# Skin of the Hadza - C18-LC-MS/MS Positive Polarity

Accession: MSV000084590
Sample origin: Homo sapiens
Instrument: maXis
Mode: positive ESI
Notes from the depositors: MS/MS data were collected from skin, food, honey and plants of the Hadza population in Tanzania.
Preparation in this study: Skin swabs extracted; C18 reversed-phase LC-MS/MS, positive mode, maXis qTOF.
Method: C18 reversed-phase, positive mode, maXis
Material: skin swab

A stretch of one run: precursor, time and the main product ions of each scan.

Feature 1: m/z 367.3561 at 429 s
(111.0538,21%) / (114.0850,26%) / (142.0005,26%) / (149.0197,20%) / (175.1162,26%) / (179.1700,25%) / (203.0480,22%) / (251.0791,21%) / (267.2499,20%) / (286.1205,26%) / (292.7669,27%) / (305.1380,23%) / (308.9946,20%) / (309.2043,39%) / (326.0979,19%) / (340.1657,22%) / (344.1676,27%) / (367.3541,100%)

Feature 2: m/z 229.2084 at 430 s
(83.0829,32%) / (85.0975,33%) / (89.0565,23%) / (103.0740,63%) / (117.0881,31%) / (119.0800,19%) / (135.1136,34%) / (139.1034,24%) / (153.1200,30%) / (173.1433,24%) / (175.1057,27%) / (176.0989,16%) / (180.1106,29%) / (187.1117,31%) / (189.1053,21%) / (211.9831,16%) / (212.1452,20%) / (229.2105,100%)

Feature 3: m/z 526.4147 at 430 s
(89.0554,35%) / (107.0655,27%) / (127.1440,35%) / (133.0824,35%) / (177.1082,97%) / (234.0421,28%) / (243.8825,29%) / (253.0645,26%) / (303.1096,28%) / (327.2045,33%) / (337.1034,35%) / (403.1154,28%) / (464.1863,26%) / (509.3806,88%) / (510.3897,67%) / (523.2862,27%) / (524.2508,36%) / (526.4109,100%)

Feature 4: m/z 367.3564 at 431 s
(80.9439,33%) / (156.9745,30%) / (159.0337,25%) / (164.9777,26%) / (170.9996,34%) / (198.1820,35%) / (212.0670,30%) / (255.0863,28%) / (294.2689,27%) / (306.9290,25%) / (308.2924,31%) / (309.2707,30%) / (321.1728,30%) / (328.1546,30%) / (332.2841,27%) / (345.1644,83%) / (365.1263,25%) / (367.3574,100%)

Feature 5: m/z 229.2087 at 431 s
(85.0947,13%) / (89.0575,16%) / (93.0649,13%) / (95.0839,18%) / (97.0971,10%) / (101.0588,12%) / (103.0734,26%) / (112.1144,13%) / (114.0617,10%) / (151.0361,15%) / (172.0803,23%) / (189.0398,20%) / (191.1701,15%) / (193.1872,15%) / (209.2105,12%) / (211.1128,10%) / (211.1619,9%) / (229.2083,100%)

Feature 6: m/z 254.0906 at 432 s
(87.0397,26%) / (133.0831,39%) / (136.0466,34%) / (168.8253,28%) / (172.0929,56%) / (173.0911,31%) / (183.0712,28%) / (183.1384,26%) / (194.0699,33%) / (195.1125,24%) / (213.8108,11%) / (214.1184,32%) / (219.1168,30%) / (230.1019,32%) / (236.9957,38%) / (239.1417,30%) / (252.0914,36%) / (254.0921,100%)

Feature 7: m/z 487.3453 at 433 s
(155.0502,15%) / (196.0804,12%) / (216.9154,12%) / (219.0965,21%) / (254.0843,17%) / (280.8421,13%) / (350.7640,16%) / (372.0177,17%) / (376.1515,14%) / (406.1675,11%) / (423.2360,17%) / (427.2784,12%) / (427.8828,15%) / (441.9379,18%) / (447.1735,11%) / (448.2799,11%) / (485.0863,13%) / (487.3447,100%)

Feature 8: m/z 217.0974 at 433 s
(89.9424,7%) / (99.0880,90%) / (101.0529,86%) / (126.9761,46%) / (135.9193,49%) / (158.0827,97%) / (159.9278,100%) / (195.0350,71%)

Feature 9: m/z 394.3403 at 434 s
(133.0824,25%) / (133.0885,36%) / (177.0979,19%) / (195.1128,18%) / (220.8923,17%) / (227.1951,18%) / (233.1127,26%) / (258.0420,26%) / (285.1633,22%) / (289.2807,19%) / (331.1621,17%) / (350.3173,17%) / (353.2856,23%) / (375.2073,21%) / (376.3095,27%) / (377.3188,100%) / (378.3079,18%) / (392.3507,34%)

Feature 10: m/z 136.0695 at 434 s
(108.0495,12%) / (118.9634,11%) / (136.0716,100%)

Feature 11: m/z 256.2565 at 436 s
(85.0980,8%) / (93.0674,5%) / (102.0874,5%) / (112.0267,6%) / (113.1299,5%) / (116.1042,6%) / (125.0128,6%) / (135.1145,6%) / (140.9561,7%) / (170.0141,6%) / (173.0999,8%) / (198.9116,6%) / (213.9661,6%) / (216.0505,6%) / (234.0527,6%) / (239.1477,13%) / (247.0268,5%) / (256.2567,100%)

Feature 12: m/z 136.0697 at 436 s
(94.0616,24%) / (96.0777,31%) / (109.0709,21%) / (136.0687,100%)

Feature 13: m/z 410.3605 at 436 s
(109.0938,47%) / (133.0953,43%) / (155.0484,42%) / (231.2053,56%) / (233.2200,47%) / (251.2129,50%) / (268.1102,47%) / (292.9115,47%) / (297.0603,55%) / (303.3123,53%) / (348.3198,43%) / (365.1723,44%) / (366.3162,49%) / (376.3105,44%) / (377.3108,49%) / (393.8510,47%) / (397.1485,43%) / (410.3656,100%)

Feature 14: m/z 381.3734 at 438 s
(80.9480,38%) / (97.0976,20%) / (100.1221,25%) / (111.1131,26%) / (120.0154,23%) / (123.9414,29%) / (135.1098,26%) / (246.9049,26%) / (269.2018,20%) / (293.2892,28%) / (321.2316,20%) / (338.3732,32%) / (362.3324,49%) / (363.3639,25%) / (364.2983,29%) / (379.3228,35%) / (379.3915,23%) / (381.3783,100%)

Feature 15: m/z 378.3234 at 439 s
(82.9402,6%) / (125.0305,6%) / (227.2108,6%) / (297.7801,5%) / (301.2828,5%) / (308.1998,7%) / (318.9621,4%) / (321.1744,6%) / (337.3132,5%) / (342.0732,5%) / (350.3372,7%) / (361.3631,6%) / (362.3275,10%) / (374.6735,4%) / (375.9291,4%) / (376.1489,4%) / (376.2453,4%) / (378.3243,100%)

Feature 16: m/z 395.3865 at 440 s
(123.1105,34%) / (138.1213,41%) / (179.1683,29%) / (195.1745,38%) / (198.8974,34%) / (234.1741,44%) / (254.2817,38%) / (281.1430,37%) / (301.6937,37%) / (306.2031,37%) / (309.1115,29%) / (329.9560,43%) / (349.2848,33%) / (355.2177,29%) / (380.3326,30%) / (393.3418,34%) / (393.3694,37%) / (395.3880,100%)

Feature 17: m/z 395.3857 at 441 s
(89.0548,62%) / (130.1663,60%) / (147.0754,60%) / (194.1758,52%) / (195.1272,77%) / (198.0625,73%) / (212.0680,61%) / (224.0808,64%) / (254.0913,57%) / (258.1481,56%) / (262.8781,58%) / (269.2210,81%) / (310.8755,58%) / (313.2109,53%) / (350.3275,69%) / (352.1403,53%) / (377.3449,56%) / (393.2587,100%)

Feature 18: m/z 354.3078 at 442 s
(97.0994,21%) / (101.0671,18%) / (105.0267,19%) / (113.0792,28%) / (115.0558,23%) / (125.0925,21%) / (131.0887,31%) / (135.1164,22%) / (147.0753,22%) / (241.0630,19%) / (247.2137,22%) / (310.3023,25%) / (313.2830,41%) / (331.2946,100%) / (332.2985,42%) / (338.3313,61%) / (349.3046,20%) / (354.3080,72%)

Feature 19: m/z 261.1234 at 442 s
(119.0479,9%) / (130.0596,12%) / (139.9708,10%) / (153.0960,10%) / (186.1051,15%) / (196.9001,12%) / (197.9980,8%) / (220.1075,15%) / (228.1795,12%) / (261.1244,100%)

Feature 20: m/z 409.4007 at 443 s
(111.1108,50%) / (139.0808,41%) / (149.0566,42%) / (203.0430,47%) / (203.1422,47%) / (254.0975,43%) / (273.9750,61%) / (332.3070,39%) / (334.2997,45%) / (350.3292,43%) / (351.2421,59%) / (353.2303,40%) / (363.3160,48%) / (366.1555,42%) / (367.1849,44%) / (376.3100,100%) / (377.3099,41%) / (407.2750,39%)

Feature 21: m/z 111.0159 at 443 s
(97.0033,22%) / (100.0085,67%) / (100.0522,20%) / (101.0111,100%)

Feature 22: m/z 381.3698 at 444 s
(111.1149,35%) / (189.1113,24%) / (266.1986,32%) / (312.1768,24%) / (318.6916,37%) / (325.0656,38%) / (330.2659,28%) / (336.3492,24%) / (338.3320,38%) / (341.1941,25%) / (351.1071,29%) / (354.1611,29%) / (362.3178,27%) / (362.3456,23%) / (376.1404,29%) / (379.2740,29%) / (379.3191,47%) / (381.3703,100%)

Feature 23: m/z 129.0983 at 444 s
(116.5555,22%) / (129.1000,100%)

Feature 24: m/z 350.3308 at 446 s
(109.0974,16%) / (112.1061,18%) / (119.0802,20%) / (161.1015,19%) / (177.1375,23%) / (177.1587,12%) / (189.0755,19%) / (197.1620,20%) / (199.0424,22%) / (210.1435,11%) / (221.1317,20%) / (224.0683,27%) / (228.9304,28%) / (312.1272,4%) / (314.2735,11%) / (320.2760,6%) / (348.1771,13%) / (350.3322,100%)

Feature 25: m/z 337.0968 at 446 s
(89.0546,29%) / (113.0723,22%) / (120.0105,28%) / (138.1278,24%) / (153.1793,22%) / (173.0755,19%) / (182.0908,28%) / (196.2084,29%) / (236.1519,25%) / (261.9497,20%) / (292.1212,32%) / (293.2913,20%) / (294.2932,37%) / (296.8910,22%) / (307.1978,32%) / (319.2769,34%) / (335.2927,82%) / (337.0930,100%)

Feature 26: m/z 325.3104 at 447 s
(102.0627,59%) / (124.1025,90%) / (137.1226,100%) / (143.1164,90%) / (147.1160,57%) / (202.0437,77%) / (202.1087,13%) / (211.0697,79%) / (212.1716,90%) / (252.1737,56%) / (280.3025,38%) / (280.9020,52%) / (281.2920,59%) / (300.7678,84%) / (310.1703,84%) / (323.1716,80%) / (323.2467,67%) / (323.2896,62%)

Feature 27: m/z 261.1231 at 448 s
(116.0406,11%) / (133.0281,11%) / (159.0915,15%) / (175.1110,19%) / (177.1162,8%) / (184.0894,13%) / (193.0878,11%) / (203.1444,13%) / (209.1013,13%) / (217.1114,12%) / (243.1318,14%) / (244.1093,15%) / (247.1817,1%) / (259.1095,8%) / (261.1241,100%)

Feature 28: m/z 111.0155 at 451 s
(78.9953,99%) / (88.0012,100%) / (91.0068,73%) / (97.0040,82%) / (98.0022,87%) / (98.9571,54%) / (100.0121,76%) / (101.9581,13%) / (104.9508,72%)

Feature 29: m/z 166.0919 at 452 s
(84.9580,17%) / (109.0701,7%) / (110.0544,12%) / (123.0810,10%) / (124.0827,34%) / (125.0686,17%) / (144.9843,9%) / (149.0652,13%) / (166.0914,100%)

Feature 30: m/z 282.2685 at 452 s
(107.0829,57%) / (109.0979,65%) / (111.0788,68%) / (117.0879,38%) / (119.0755,62%) / (126.9645,65%) / (151.1433,47%) / (153.1222,71%) / (154.1128,54%) / (199.1962,43%) / (224.0715,41%) / (228.8636,59%) / (236.0321,55%) / (239.1456,41%) / (242.2486,59%) / (243.9876,50%) / (261.2286,68%) / (265.2464,100%)

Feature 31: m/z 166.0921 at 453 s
(102.9661,12%) / (107.0446,16%) / (121.9717,8%) / (124.0832,69%) / (125.0851,7%) / (125.9783,20%) / (148.0767,8%) / (149.0751,14%) / (166.0927,100%)

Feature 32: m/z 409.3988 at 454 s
(82.0223,43%) / (89.0542,30%) / (122.1035,47%) / (141.1698,29%) / (151.0918,53%) / (195.1129,35%) / (224.2311,32%) / (234.2241,30%) / (279.8090,29%) / (303.2993,42%) / (310.3582,30%) / (338.3343,31%) / (376.1692,32%) / (376.3058,81%) / (377.3192,28%) / (390.3124,33%) / (391.3336,77%) / (409.3992,100%)

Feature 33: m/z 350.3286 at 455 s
(95.0836,24%) / (111.1101,22%) / (123.1096,19%) / (135.1110,23%) / (169.1247,21%) / (182.8824,19%) / (191.1747,21%) / (198.1843,19%) / (210.1860,21%) / (305.2761,24%) / (313.8672,20%) / (327.7362,19%) / (333.2952,30%) / (334.3014,28%) / (335.2654,31%) / (335.3236,43%) / (348.3799,25%) / (350.3275,100%)

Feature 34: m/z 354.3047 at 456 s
(86.0500,27%) / (113.0759,19%) / (117.0686,19%) / (127.0878,19%) / (140.1396,18%) / (147.0777,38%) / (174.9818,20%) / (226.8949,18%) / (254.0963,21%) / (295.2732,23%) / (313.2901,29%) / (314.2780,22%) / (318.0375,21%) / (329.3979,22%) / (331.2901,32%) / (333.2870,23%) / (349.2932,17%) / (354.3075,100%)

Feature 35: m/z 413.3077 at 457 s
(125.1253,21%) / (129.0949,17%) / (157.0665,24%) / (164.9188,21%) / (187.1009,20%) / (197.1643,22%) / (204.8108,19%) / (206.0932,23%) / (244.8581,20%) / (273.0168,21%) / (320.2431,23%) / (339.3370,22%) / (369.7768,18%) / (371.2271,30%) / (377.3212,29%) / (409.8208,23%) / (411.3503,39%) / (413.3087,100%)

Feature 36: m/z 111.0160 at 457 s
(87.9993,72%) / (91.0068,100%) / (97.0068,90%) / (97.0225,85%) / (106.0126,96%)

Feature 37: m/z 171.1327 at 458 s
(87.0397,39%) / (129.0634,82%) / (129.0837,61%) / (171.1363,100%)

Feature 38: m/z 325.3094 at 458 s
(80.9457,24%) / (101.0767,7%) / (109.0987,100%) / (111.1083,40%) / (161.9731,52%) / (162.9081,29%) / (183.1114,22%) / (210.0539,52%) / (267.2498,32%) / (280.2855,24%) / (283.2490,41%) / (285.2098,46%) / (297.3327,11%) / (306.2746,29%) / (307.2914,40%) / (308.2820,39%) / (323.2033,29%) / (323.2941,88%)

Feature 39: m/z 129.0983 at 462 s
(97.4562,26%) / (112.4581,37%) / (113.3010,3%) / (129.0989,100%)

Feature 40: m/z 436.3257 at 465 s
(133.0855,22%) / (168.0386,28%) / (190.8897,22%) / (200.0648,22%) / (254.0938,35%) / (281.2453,28%) / (305.1627,25%) / (360.3147,48%) / (361.3212,28%) / (362.3187,23%) / (364.0692,27%) / (377.2115,26%) / (399.1977,22%) / (406.3254,78%) / (420.3573,35%) / (434.3017,24%) / (434.3638,25%) / (436.3256,100%)

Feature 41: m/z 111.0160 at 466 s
(78.9971,88%) / (98.0023,74%) / (100.0084,71%) / (100.0221,100%) / (106.0107,54%) / (109.0080,59%) / (109.0910,27%)

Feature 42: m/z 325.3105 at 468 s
(80.9420,10%) / (98.0986,23%) / (125.0274,15%) / (147.1107,17%) / (153.1223,11%) / (194.1802,18%) / (212.0871,12%) / (265.1281,17%) / (267.2625,24%) / (270.1271,15%) / (278.2849,19%) / (282.2123,28%) / (285.2598,20%) / (285.2867,15%) / (287.8242,29%) / (303.2720,13%) / (323.1672,15%) / (325.3067,100%)

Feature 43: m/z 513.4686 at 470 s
(95.0822,52%) / (99.1132,21%) / (109.0981,40%) / (116.1194,23%) / (125.1294,30%) / (127.1465,24%) / (137.1289,23%) / (152.1493,20%) / (165.1702,22%) / (175.1103,19%) / (235.1436,21%) / (239.2302,100%) / (239.2667,22%) / (240.2391,37%) / (257.2363,87%) / (275.2507,52%) / (363.1733,22%) / (511.3787,33%)

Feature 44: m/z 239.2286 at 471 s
(81.0650,45%) / (82.9685,19%) / (83.0840,20%) / (85.0995,48%) / (95.0805,100%) / (96.0868,15%) / (97.0969,48%) / (98.1004,16%) / (99.0777,15%) / (99.1141,35%) / (109.0965,33%) / (113.1267,20%) / (115.8689,17%) / (123.1124,38%) / (127.1409,15%) / (137.1265,16%) / (155.1781,17%) / (221.2163,21%)

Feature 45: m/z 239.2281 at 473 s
(81.0684,58%) / (83.0829,38%) / (84.0877,23%) / (85.1011,41%) / (86.1000,24%) / (95.0822,64%) / (96.0849,74%) / (98.1043,25%) / (99.1128,25%) / (109.0961,100%) / (123.1139,38%) / (125.1294,26%) / (127.1457,28%) / (133.0779,28%) / (139.1392,30%) / (179.1817,25%) / (180.1153,33%) / (183.0838,29%)

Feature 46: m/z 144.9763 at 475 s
(84.9523,33%) / (103.9519,37%) / (121.9631,100%) / (122.8778,16%) / (129.0244,47%) / (131.9587,25%) / (144.9769,52%)

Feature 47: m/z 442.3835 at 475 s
(114.0845,59%) / (124.0774,79%) / (176.0586,52%) / (184.8878,83%) / (218.0370,72%) / (253.0855,60%) / (254.0941,78%) / (254.9360,57%) / (323.0340,93%) / (338.3259,67%) / (339.1638,57%) / (357.7181,63%) / (387.1044,72%) / (408.9827,59%) / (410.3630,60%) / (411.3611,100%) / (427.2964,67%) / (440.3142,65%)

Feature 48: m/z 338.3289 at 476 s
(93.0645,13%) / (110.0958,12%) / (111.1131,13%) / (121.0969,15%) / (128.1024,12%) / (153.1193,11%) / (157.1158,13%) / (171.1548,15%) / (173.1164,12%) / (179.0574,15%) / (219.2040,13%) / (238.0577,15%) / (255.0883,12%) / (257.2394,14%) / (263.1046,13%) / (303.2917,13%) / (321.3006,20%) / (338.3270,100%)

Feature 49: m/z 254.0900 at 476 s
(87.0411,14%) / (119.0404,14%) / (130.8556,14%) / (155.0467,18%) / (172.0879,100%) / (173.0934,32%) / (178.9803,18%) / (193.1862,9%) / (194.2156,8%) / (198.0915,19%) / (212.9646,16%) / (219.1098,10%) / (232.9686,12%) / (237.1206,15%) / (237.2149,14%) / (239.1443,16%) / (250.7377,16%) / (254.0895,99%)

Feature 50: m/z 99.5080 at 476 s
(88.0027,52%) / (97.0045,100%)

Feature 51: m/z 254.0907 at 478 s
(87.0384,27%) / (89.0597,21%) / (109.0698,28%) / (129.0945,28%) / (132.9747,32%) / (136.0692,22%) / (140.9830,16%) / (170.0849,20%) / (172.0919,100%) / (178.1143,34%) / (183.0783,16%) / (184.8812,32%) / (195.0727,21%) / (209.1290,27%) / (214.0976,34%) / (216.2148,24%) / (239.1419,23%) / (254.0910,97%)

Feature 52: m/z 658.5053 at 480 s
(93.0070,31%) / (97.0986,26%) / (99.0775,30%) / (101.0324,23%) / (117.0849,62%) / (141.1578,25%) / (170.1913,24%) / (175.1292,100%) / (176.1251,29%) / (209.1004,29%) / (212.9937,22%) / (233.1705,29%) / (251.2702,31%) / (254.0956,22%) / (301.2629,30%) / (320.8510,28%) / (369.3603,24%) / (636.7415,31%)

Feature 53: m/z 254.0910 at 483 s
(80.9436,20%) / (87.0412,18%) / (109.0967,23%) / (137.1264,16%) / (139.9767,8%) / (158.0492,19%) / (166.1230,13%) / (167.1393,21%) / (172.0895,100%) / (184.9419,11%) / (193.1779,20%) / (196.1070,16%) / (213.8824,13%) / (236.2452,24%) / (238.1774,4%) / (239.1418,36%) / (254.0891,58%)

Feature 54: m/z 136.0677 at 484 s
(107.0403,15%) / (117.9562,17%) / (136.0659,100%)

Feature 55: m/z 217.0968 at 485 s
(90.9686,10%) / (151.9359,21%) / (176.1061,11%) / (177.1286,25%) / (210.9097,15%) / (217.0981,100%)

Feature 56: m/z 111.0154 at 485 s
(78.9951,51%) / (84.0495,42%) / (88.0009,43%) / (88.0308,5%) / (100.0086,100%) / (100.0874,9%) / (107.0054,69%) / (109.0200,57%) / (111.0136,70%)

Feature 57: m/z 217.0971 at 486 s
(133.9233,4%) / (217.0961,100%)

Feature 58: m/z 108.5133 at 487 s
(75.2554,8%) / (86.5042,24%) / (97.0086,98%) / (97.5243,8%) / (98.0079,100%)

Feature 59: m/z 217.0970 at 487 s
(133.9280,9%) / (135.9209,13%) / (151.9360,11%) / (158.9555,18%) / (175.0920,14%) / (184.0159,22%) / (217.0970,100%)

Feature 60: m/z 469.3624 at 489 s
(154.0584,18%) / (180.9142,23%) / (182.0042,23%) / (203.1465,23%) / (267.1581,20%) / (284.8029,23%) / (287.1699,21%) / (296.1674,23%) / (312.8288,17%) / (316.0299,21%) / (337.2339,25%) / (340.7663,19%) / (413.2686,24%) / (426.2785,22%) / (439.1693,17%) / (467.2895,27%) / (467.5322,21%) / (469.3594,100%)
